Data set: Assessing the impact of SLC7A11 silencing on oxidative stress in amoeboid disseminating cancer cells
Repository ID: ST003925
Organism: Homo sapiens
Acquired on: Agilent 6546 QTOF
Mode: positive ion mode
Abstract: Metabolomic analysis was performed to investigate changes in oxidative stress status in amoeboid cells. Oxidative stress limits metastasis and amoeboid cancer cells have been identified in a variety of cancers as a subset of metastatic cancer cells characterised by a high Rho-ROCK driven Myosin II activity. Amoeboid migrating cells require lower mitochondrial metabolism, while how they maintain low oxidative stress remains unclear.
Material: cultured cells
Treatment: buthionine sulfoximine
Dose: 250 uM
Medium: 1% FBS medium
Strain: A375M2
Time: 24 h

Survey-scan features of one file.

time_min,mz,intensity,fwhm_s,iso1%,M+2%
17.13,393.306,1.9e4,7,25,-
17.13,371.325,1.5e4,6,39,-
17.13,471.217,6.7e3,65,-,-
17.13,409.280,6.3e3,6,-,-
17.13,456.197,5.6e3,9,-,-
17.14,316.319,1.7e4,5,-,-
17.14,343.330,8.2e3,5,27,-
17.14,843.393,4.8e3,11,-,-
17.14,895.703,4.4e3,5,59,-
17.14,381.285,4.2e3,7,-,-
17.16,453.165,8.3e3,6,21,-
17.18,338.261,8.7e3,5,-,-
17.18,513.264,6.8e3,8,-,-
17.21,402.235,4.2e3,6,-,-
17.23,1083.784,1.3e4,32,-,-
17.23,380.254,6.8e3,6,-,-
17.23,572.362,5.9e3,50,-,-
17.26,590.453,1.5e4,56,-,-
17.26,339.384,4.3e3,8,-,-
17.26,1068.793,4.3e3,24,-,-
17.26,319.057,4.2e3,6,-,-
17.28,315.155,1.0e4,6,23,-
17.28,331.129,6.3e3,5,-,-
17.28,773.272,5.0e3,7,-,-
17.28,121.977,4.6e3,48,-,-
17.29,265.178,1.8e4,6,23,-
17.29,507.196,8.3e3,7,34,-
17.29,310.200,5.7e3,5,-,-
17.33,147.064,7.5e3,5,-,-
17.34,295.116,1.5e4,6,22,-
17.34,103.053,1.1e4,6,-,-
17.34,104.061,1.1e4,7,-,-
17.34,983.562,9.8e3,7,32,34
17.34,446.251,9.8e3,6,37,-
17.34,488.298,9.0e3,7,35,-
17.34,753.573,8.9e3,6,47,-
17.34,105.069,8.4e3,6,-,-
17.34,129.054,7.6e3,6,-,-
17.34,117.069,5.8e3,4,-,-
17.34,133.064,5.6e3,4,-,-
